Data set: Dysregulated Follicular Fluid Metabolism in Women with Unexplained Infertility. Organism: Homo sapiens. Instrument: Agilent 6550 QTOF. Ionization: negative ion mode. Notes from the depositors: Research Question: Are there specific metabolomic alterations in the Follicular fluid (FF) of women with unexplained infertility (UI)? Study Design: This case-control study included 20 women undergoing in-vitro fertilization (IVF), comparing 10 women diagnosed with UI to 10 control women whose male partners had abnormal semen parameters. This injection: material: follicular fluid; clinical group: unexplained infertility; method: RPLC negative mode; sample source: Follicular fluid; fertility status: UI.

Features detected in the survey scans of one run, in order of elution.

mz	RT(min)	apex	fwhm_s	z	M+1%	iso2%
837.013	13.26	2.6e3	65	-	-	-
367.258	13.26	2.6e3	115	-	-	-
880.587	13.34	2.7e3	139	-	-	-
887.016	13.34	2.3e3	98	-	-	-
223.015	13.34	2.3e3	37	-	-	-
232.984	13.41	4.6e3	68	-	-	-
625.004	13.41	3.6e3	119	-	-	-
544.835	13.41	3.1e3	242	-	-	-
919.018	13.41	2.0e3	46	-	-	-
232.980	13.49	4.4e3	37	-	-	-
188.994	13.49	2.8e3	100	-	-	-
540.839	13.49	2.4e3	124	-	-	-
191.014	13.56	5.5e3	266	-	-	-
276.991	13.56	4.4e3	72	-	-	-
303.002	13.56	3.4e3	31	-	-	-
244.997	13.56	3.3e3	55	-	-	-
899.015	13.56	2.3e3	72	-	-	-
911.016	13.56	2.3e3	37	-	-	-
246.993	13.64	5.7e3	238	-	-	-
278.989	13.64	4.4e3	82	-	-	-
891.016	13.64	2.5e3	95	-	-	-
897.014	13.72	2.2e3	77	-	-	-
851.553	13.79	4.4e3	196	-	-	-
210.995	13.79	3.7e3	68	-	-	-
141.865	13.79	2.3e3	46	-	-	-
929.016	13.79	2.2e3	55	-	-	-
823.013	13.86	2.7e3	129	-	-	-
895.014	13.86	2.3e3	87	-	-	-
965.014	13.86	2.2e3	37	-	-	-
267.002	13.93	5.0e3	41	-	-	-
270.977	13.93	3.8e3	73	-	-	-
790.520	13.93	2.4e3	87	-	-	-
616.280	14.01	2.4e3	55	-	-	-
230.983	14.09	4.7e3	51	-	-	-
230.999	14.09	3.6e3	51	-	-	-
234.994	14.09	3.4e3	233	-	-	-
853.566	14.09	3.3e3	167	-	-	-
299.008	14.17	4.0e3	37	-	-	-
767.535	14.17	3.5e3	269	-	-	-
875.481	14.17	2.6e3	139	-	-	-
196.992	14.32	3.1e3	83	-	-	-
156.892	14.32	2.5e3	167	-	-	-
934.440	14.32	2.4e3	130	-	-	-
885.013	14.40	2.6e3	200	-	-	-
939.016	14.48	2.3e3	112	-	-	-
900.485	14.48	2.1e3	33	-	-	-
853.485	14.56	3.3e3	191	-	-	-
800.526	14.56	3.2e3	237	-	-	-
208.990	14.56	2.9e3	37	-	-	-
876.484	14.64	5.6e3	205	-	-	-
218.986	14.64	3.7e3	69	-	-	-
910.440	14.64	2.9e3	167	-	-	-
871.559	14.64	2.5e3	111	-	-	-
768.532	14.71	4.8e3	237	-	-	-
270.997	14.71	3.4e3	51	-	-	-
232.981	14.79	5.3e3	121	-	-	-
868.549	14.79	4.8e3	224	1	65	-
770.550	14.79	4.1e3	224	-	-	-
310.993	14.79	3.9e3	124	-	-	-
893.014	14.79	2.5e3	181	-	-	-
874.478	14.87	4.8e3	205	-	-	-
927.014	14.87	2.5e3	23	-	-	-
947.018	14.87	2.4e3	172	-	-	-
899.015	14.87	2.3e3	75	-	-	-
888.537	14.87	2.3e3	70	-	-	-
911.015	14.87	2.3e3	47	-	-	-
943.014	14.87	2.3e3	79	-	-	-
320.990	14.94	4.9e3	151	-	-	-
902.504	14.94	4.4e3	201	-	-	-
458.997	14.94	4.1e3	147	-	-	-
879.509	14.94	3.7e3	195	-	-	-
878.576	14.94	3.0e3	172	-	-	-
877.488	14.94	2.9e3	162	-	-	-
912.449	14.94	2.4e3	134	-	-	-
862.528	14.94	2.3e3	37	-	-	-
870.556	15.02	5.0e3	181	-	-	-
744.542	15.02	4.1e3	237	-	-	-
915.016	15.02	2.5e3	133	-	-	-
933.015	15.02	2.4e3	99	-	-	-
498.997	15.10	4.3e3	255	-	-	-
723.008	15.10	3.4e3	256	-	-	-
168.988	15.10	2.3e3	47	-	-	-
290.987	15.18	5.8e3	56	-	-	-
378.991	15.18	5.7e3	228	-	-	-
328.991	15.18	5.1e3	199	-	-	-
936.455	15.18	2.8e3	153	-	-	-
905.519	15.18	2.4e3	93	-	-	-
223.015	15.18	2.4e3	89	-	-	-
316.987	15.25	5.7e3	152	-	-	-
880.514	15.25	5.0e3	196	1	47	-
310.989	15.25	4.8e3	23	-	-	-
230.999	15.25	4.1e3	85	-	-	-
778.543	15.25	3.5e3	190	-	-	-
241.004	15.25	3.3e3	88	-	-	-
872.569	15.25	2.8e3	134	-	-	-
921.014	15.25	2.5e3	172	-	-	-
953.015	15.25	2.1e3	52	-	-	-
278.988	15.33	5.5e3	98	-	-	-
332.987	15.33	5.0e3	42	-	-	-
857.587	15.33	4.8e3	51	-	-	-
853.012	15.33	2.8e3	208	-	-	-
797.534	15.41	5.5e3	237	-	-	-
470.995	15.41	4.7e3	233	-	-	-
904.513	15.41	4.2e3	195	-	-	-
851.012	15.41	3.0e3	186	-	-	-
895.010	15.41	2.5e3	56	-	-	-
270.977	15.49	4.8e3	103	-	-	-
925.013	15.49	2.4e3	139	-	-	-
906.529	15.49	2.4e3	144	-	-	-
973.017	15.49	2.2e3	52	-	-	-
417.064	15.56	3.3e3	247	-	-	-
903.511	15.56	2.5e3	103	-	-	-
232.998	15.64	3.0e3	65	-	-	-
938.466	15.64	2.6e3	126	-	-	-
923.017	15.64	2.3e3	52	-	-	-
941.013	15.64	2.1e3	47	-	-	-
244.987	15.72	5.4e3	33	-	-	-
258.991	15.80	5.4e3	187	-	-	-
426.996	15.80	4.6e3	222	-	-	-
603.002	15.80	3.8e3	242	-	-	-
557.310	15.80	2.4e3	42	-	-	-
282.996	15.88	5.1e3	61	-	-	-
144.988	15.95	2.4e3	33	-	-	-
167.014	16.04	2.4e3	71	-	-	-
951.015	16.04	2.2e3	38	-	-	-
616.281	16.11	2.4e3	57	-	-	-
128.888	16.20	5.3e3	173	-	-	-
905.585	16.20	3.3e3	95	-	-	-
907.583	16.20	2.7e3	95	-	-	-
797.641	16.28	2.5e3	24	-	-	-
168.830	16.44	4.2e3	201	-	-	-
170.829	16.44	4.0e3	24	-	-	-
793.585	16.53	4.1e3	51	-	-	-
271.829	16.53	3.2e3	62	-	-	-
836.631	16.53	2.8e3	34	-	-	-
755.007	16.61	3.9e3	269	-	-	-
833.602	16.61	3.8e3	200	-	-	-
613.001	16.69	5.8e3	241	-	-	-
701.006	16.69	5.8e3	233	-	-	-
552.999	16.69	5.8e3	250	-	-	-
661.004	16.69	5.8e3	241	-	-	-
627.003	16.69	5.7e3	241	-	-	-
492.995	16.69	5.7e3	255	-	-	-
557.000	16.69	5.7e3	246	-	-	-
679.004	16.69	5.7e3	241	-	-	-
595.001	16.69	5.7e3	241	-	-	-
621.002	16.69	5.6e3	246	-	-	-
625.000	16.69	5.5e3	191	-	-	-
747.007	16.69	5.5e3	187	-	-	-
695.006	16.69	5.5e3	246	-	-	-
745.006	16.69	5.5e3	224	-	-	-
128.993	16.69	5.5e3	232	-	-	-
711.006	16.69	5.4e3	233	-	-	-
751.006	16.69	5.4e3	228	-	-	-
609.003	16.69	5.3e3	241	-	-	-
729.006	16.69	5.3e3	233	-	-	-
659.004	16.69	5.3e3	237	-	-	-
733.007	16.69	5.3e3	237	-	-	-
643.003	16.69	5.3e3	250	-	-	-
677.005	16.69	5.3e3	237	-	-	-
174.952	16.69	5.3e3	62	-	-	-
715.007	16.69	5.2e3	242	-	-	-
713.005	16.69	5.2e3	242	-	-	-
653.004	16.69	5.2e3	242	-	-	-
635.002	16.69	5.2e3	242	-	-	-
727.007	16.69	5.1e3	237	-	-	-
681.003	16.69	5.1e3	242	-	-	-
649.003	16.69	5.1e3	246	-	-	-
793.009	16.69	5.1e3	237	-	-	-
641.002	16.69	5.1e3	246	-	-	-
691.006	16.69	5.0e3	242	-	-	-
673.004	16.69	5.0e3	241	-	-	-
675.004	16.69	5.0e3	242	-	-	-
709.006	16.69	5.0e3	242	-	-	-
725.006	16.69	5.0e3	237	-	-	-
769.007	16.69	5.0e3	233	-	-	-
232.998	16.69	4.9e3	45	-	-	-
815.010	16.69	4.9e3	242	-	-	-
765.008	16.69	4.9e3	233	-	-	-
737.005	16.69	4.8e3	237	-	-	-
693.006	16.69	4.8e3	242	-	-	-
739.006	16.69	4.8e3	237	-	-	-
743.007	16.69	4.8e3	242	-	-	-
833.010	16.69	4.7e3	224	-	-	-
741.007	16.69	4.7e3	237	-	-	-
779.008	16.69	4.7e3	233	-	-	-
749.006	16.69	4.7e3	237	-	-	-
707.006	16.69	4.7e3	246	-	-	-
757.008	16.69	4.6e3	237	-	-	-
206.985	16.69	4.6e3	217	-	-	-
761.008	16.69	4.6e3	242	-	-	-
685.005	16.69	4.5e3	242	-	-	-
671.004	16.69	4.5e3	251	-	-	-
721.006	16.69	4.5e3	237	-	-	-
857.508	16.69	4.5e3	57	-	-	-
763.008	16.69	4.5e3	246	-	-	-
208.998	16.69	4.5e3	126	-	-	-
811.009	16.69	4.5e3	237	-	-	-
775.008	16.69	4.4e3	242	-	-	-
771.009	16.69	4.4e3	237	-	-	-
689.006	16.69	4.4e3	246	-	-	-
805.009	16.69	4.4e3	237	-	-	-
797.010	16.69	4.4e3	246	-	-	-
759.009	16.69	4.4e3	242	-	-	-
795.008	16.69	4.3e3	242	-	-	-
703.007	16.69	4.3e3	242	-	-	-
801.008	16.69	4.3e3	242	-	-	-
809.011	16.69	4.3e3	256	-	-	-
777.008	16.69	4.3e3	237	-	-	-
789.009	16.69	4.2e3	246	-	-	-
717.005	16.69	4.2e3	228	-	-	-
781.008	16.69	4.2e3	219	-	-	-
753.008	16.69	4.2e3	251	-	-	-
827.010	16.69	4.1e3	246	-	-	-
152.993	16.69	4.1e3	250	-	-	-
803.010	16.69	4.1e3	251	-	-	-
785.010	16.69	4.0e3	237	-	-	-
176.994	16.69	4.0e3	237	-	-	-
907.011	16.69	3.9e3	238	-	-	-
825.011	16.69	3.9e3	233	-	-	-
207.001	16.69	3.8e3	217	-	-	-
807.010	16.69	3.8e3	246	-	-	-
174.995	16.69	3.8e3	204	-	-	-
927.011	16.69	3.8e3	34	-	-	-
835.012	16.69	3.7e3	242	-	-	-
164.993	16.69	3.7e3	259	-	-	-
735.006	16.69	3.6e3	246	-	-	-
863.011	16.69	3.4e3	251	-	-	-
687.534	16.76	5.7e3	80	-	-	-
210.994	16.76	5.7e3	178	-	-	-
855.581	16.76	5.5e3	22	-	-	-
765.552	16.76	5.5e3	140	-	-	-
234.992	16.76	5.5e3	32	-	-	-
639.003	16.76	5.3e3	246	-	-	-
222.994	16.76	5.2e3	237	-	-	-
699.004	16.76	5.0e3	237	-	-	-
238.990	16.76	4.9e3	237	-	-	-
158.983	16.76	4.8e3	32	-	-	-
783.009	16.76	4.8e3	242	-	-	-
791.009	16.76	4.7e3	237	-	-	-
309.166	16.76	4.7e3	17	-	-	-
206.994	16.76	4.6e3	37	-	-	-
144.989	16.76	4.6e3	22	-	-	-
112.983	16.76	3.8e3	277	-	-	-
132.987	16.76	3.8e3	227	-	-	-
829.631	16.76	3.5e3	80	-	-	-
188.994	16.76	3.5e3	126	-	-	-
200.800	16.83	5.4e3	93	-	-	-
745.539	16.83	4.2e3	223	-	-	-
763.539	16.83	3.6e3	37	-	-	-
620.320	16.89	3.7e3	15	-	-	-
203.795	16.89	3.7e3	69	-	-	-
269.833	16.89	3.4e3	57	-	-	-
100.924	16.89	2.2e3	15	-	-	-
159.003	16.89	2.0e3	21	-	-	-
478.285	16.97	5.6e3	21	1	26	-
602.292	16.97	5.4e3	21	-	-	-
179.837	16.97	5.1e3	40	-	-	-
538.305	16.97	4.8e3	21	-	-	-
205.834	16.97	4.8e3	82	-	-	-
283.259	16.97	4.6e3	21	-	-	-
544.310	16.97	4.2e3	15	-	-	-
612.320	16.97	4.2e3	15	-	-	-
207.832	16.97	3.9e3	47	-	-	-
189.865	16.97	3.8e3	27	-	-	-
604.301	16.97	3.6e3	21	-	-	-
502.264	16.97	3.6e3	17	-	-	-
494.317	16.97	3.5e3	12	-	-	-
618.285	16.97	3.4e3	21	-	-	-
608.309	16.97	3.3e3	17	-	-	-
552.299	16.97	3.2e3	21	-	-	-
452.271	16.97	3.1e3	21	-	-	-
466.288	16.97	2.7e3	17	-	-	-
646.209	16.97	2.7e3	17	-	-	-
183.875	16.97	2.7e3	20	-	-	-
102.953	16.97	2.5e3	17	-	-	-
640.193	16.97	2.4e3	17	-	-	-
166.920	16.97	2.3e3	36	-	-	-
464.307	16.97	2.2e3	17	-	-	-
512.290	16.97	2.1e3	17	-	-	-
526.341	16.97	2.0e3	12	-	-	-
267.848	16.97	2.0e3	20	-	-	-
281.242	16.97	1.8e3	17	-	-	-
670.213	16.97	1.6e3	17	-	-	-
188.867	16.97	1.4e3	17	-	-	-
676.232	16.97	1.3e3	20	-	-	-
143.862	17.02	3.4e3	28	-	-	-
648.205	17.02	2.6e3	20	-	-	-
122.890	17.02	2.5e3	47	-	-	-
642.191	17.02	2.1e3	17	-	-	-
279.228	17.02	2.0e3	17	-	-	-
706.164	17.02	1.2e3	16	-	-	-
118.026	17.02	1.1e3	36	-	-	-
202.797	17.02	1.0e3	24	-	-	-
124.888	17.02	9.4e2	20	-	-	-
181.834	17.09	2.1e3	33	-	-	-
159.856	17.09	1.6e3	43	-	-	-
168.830	17.18	1.0e3	52	-	-	-
178.831	17.18	7.3e2	22	-	-	-
138.917	17.23	1.2e3	26	-	-	-
264.849	17.23	1.1e3	30	-	-	-
299.823	17.23	9.1e2	33	-	-	-
126.879	17.23	5.9e2	27	-	-	-
108.898	17.28	3.8e2	17	-	-	-
138.999	17.28	3.6e2	10	-	-	-
176.975	17.30	1.3e3	22	-	-	-
164.988	17.30	7.9e2	17	-	-	-
254.765	17.30	6.1e2	18	-	-	-
148.945	17.30	5.1e2	12	-	-	-
193.988	17.30	4.8e2	15	-	-	-
284.262	17.30	4.7e2	43	-	-	-
202.823	17.30	4.1e2	41	-	-	-
263.847	17.33	3.9e3	44	-	-	-
149.979	17.33	1.2e3	20	-	-	-
262.851	17.33	1.0e3	42	-	-	-
300.986	17.33	5.0e2	10	-	-	-
167.831	17.33	4.8e2	27	-	-	-
120.986	17.33	4.0e2	21	-	-	-
150.976	17.35	4.1e3	23	-	-	-
196.980	17.35	2.7e3	23	-	-	-
246.962	17.35	1.4e3	23	-	-	-
138.952	17.35	1.1e3	25	-	-	-
165.992	17.35	9.4e2	19	-	-	-
268.794	17.35	8.7e2	25	-	-	-
218.979	17.35	8.7e2	12	-	-	-
112.902	17.35	5.8e2	41	-	-	-
238.931	17.35	5.6e2	21	-	-	-
216.981	17.35	4.2e2	7	-	-	-
175.978	17.35	4.0e2	12	-	-	-
168.985	17.37	1.5e3	17	-	-	-
301.820	17.37	1.3e3	20	-	-	-
209.829	17.37	1.0e3	38	-	-	-
124.977	17.37	9.4e2	24	-	-	-
139.951	17.37	7.3e2	17	-	-	-
206.970	17.37	7.3e2	17	-	-	-
266.846	17.37	7.1e2	16	-	-	-
147.983	17.37	6.8e2	13	-	-	-
237.995	17.37	5.0e2	10	-	-	-
260.778	17.37	4.9e2	9	-	-	-
214.849	17.37	4.8e2	18	-	-	-
120.969	17.37	4.3e2	21	-	-	-
178.973	17.38	3.5e3	29	-	-	-
140.949	17.38	3.2e3	24	-	-	-
122.981	17.38	2.0e3	15	-	-	-
148.980	17.38	1.5e3	19	-	-	-
121.985	17.38	6.4e2	11	-	-	-
191.991	17.38	6.2e2	14	-	-	-
258.993	17.38	4.9e2	27	-	-	-
268.848	17.38	4.5e2	9	-	-	-
180.969	17.44	5.8e3	25	-	-	-
152.974	17.44	5.3e3	28	-	-	-
170.941	17.44	4.7e3	32	-	-	-
132.917	17.44	3.6e3	35	-	-	-
200.957	17.44	3.0e3	27	-	-	-
132.864	17.44	1.9e3	50	-	-	-
166.946	17.44	1.5e3	26	-	-	-
150.884	17.44	1.3e3	69	-	-	-
217.845	17.44	9.0e2	90	-	-	-
212.953	17.44	8.3e2	14	-	-	-
172.954	17.44	8.3e2	17	-	-	-
144.985	17.44	7.2e2	19	-	-	-
204.920	17.44	7.0e2	29	-	-	-
188.907	17.44	6.0e2	16	-	-	-
214.950	17.44	5.8e2	15	-	-	-
303.817	17.44	4.2e2	9	-	-	-
295.947	17.44	3.6e2	21	-	-	-
112.919	17.44	3.1e2	10	-	-	-
160.912	17.46	3.7e3	26	-	-	-
154.956	17.46	3.1e3	21	-	-	-
246.921	17.46	2.0e3	34	-	-	-
216.923	17.46	1.3e3	14	-	-	-
204.952	17.46	9.0e2	42	-	-	-
108.985	17.46	8.8e2	23	-	-	-
126.951	17.46	8.0e2	27	-	-	-
185.951	17.46	7.8e2	15	-	-	-
178.916	17.46	5.1e2	6	-	-	-
210.838	17.46	5.0e2	12	-	-	-
144.942	17.47	2.6e3	28	-	-	-
296.899	17.47	1.3e3	12	-	-	-
198.952	17.47	1.1e3	8	-	-	-
256.950	17.47	1.1e3	33	-	-	-
214.920	17.47	1.0e3	12	-	-	-
262.976	17.47	8.6e2	19	-	-	-
136.910	17.47	8.3e2	28	-	-	-
258.814	17.47	7.9e2	80	-	-	-
136.980	17.47	7.6e2	22	-	-	-
235.935	17.47	5.8e2	11	-	-	-
266.982	17.47	4.4e2	18	-	-	-
243.971	17.47	4.1e2	13	-	-	-
296.990	17.47	4.0e2	10	-	-	-
264.889	17.47	4.0e2	5	-	-	-
201.917	17.47	3.1e2	13	-	-	-
168.944	17.49	5.0e3	27	-	-	-
134.913	17.49	2.3e3	25	-	-	-
222.919	17.49	1.8e3	36	-	-	-
130.921	17.49	1.5e3	28	-	-	-
196.938	17.49	1.5e3	28	-	-	-
236.891	17.49	1.3e3	19	-	-	-
202.914	17.49	1.1e3	27	-	-	-
238.889	17.49	1.0e3	21	-	-	-
